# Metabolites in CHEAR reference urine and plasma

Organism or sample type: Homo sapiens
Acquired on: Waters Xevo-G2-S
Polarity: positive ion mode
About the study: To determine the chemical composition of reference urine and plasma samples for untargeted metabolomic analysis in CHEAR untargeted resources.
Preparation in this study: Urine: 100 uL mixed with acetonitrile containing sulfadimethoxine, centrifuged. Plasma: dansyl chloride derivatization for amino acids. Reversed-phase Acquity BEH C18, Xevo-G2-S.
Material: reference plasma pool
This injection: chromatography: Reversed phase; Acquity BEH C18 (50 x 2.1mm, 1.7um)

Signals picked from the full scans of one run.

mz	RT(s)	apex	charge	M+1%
243.883	461	8.7e2	-	-
192.055	461	5.6e2	-	-
476.309	461	4.4e2	-	-
108.069	462	1.5e3	-	-
378.359	462	1.4e3	-	-
337.106	462	1.2e3	-	-
185.990	462	7.7e2	-	-
98.962	462	6.3e2	-	-
287.908	462	5.9e2	-	-
319.283	462	5.6e2	-	-
282.219	462	5.0e2	-	-
422.384	463	1.3e3	-	-
579.272	463	1.3e3	-	-
537.536	463	1.1e3	-	-
224.128	463	8.3e2	-	-
188.107	463	6.7e2	-	-
456.769	463	5.8e2	-	-
198.187	463	4.7e2	-	-
243.121	463	4.6e2	-	-
575.003	465	1.3e3	-	-
282.911	465	1.3e3	-	-
561.029	465	8.0e2	-	-
559.524	465	7.5e2	-	-
143.999	465	6.8e2	-	-
543.040	465	6.5e2	-	-
282.223	465	5.5e2	-	-
179.125	465	4.7e2	-	-
127.052	465	4.1e2	-	-
422.085	466	1.7e3	-	-
536.039	466	1.4e3	-	-
231.121	466	1.4e3	-	-
335.124	466	1.2e3	-	-
379.335	466	1.1e3	-	-
475.087	466	9.4e2	-	-
365.136	466	9.1e2	-	-
223.987	466	8.5e2	-	-
395.232	466	7.8e2	-	-
241.887	466	7.7e2	-	-
171.960	466	5.6e2	-	-
399.256	467	1.2e3	-	-
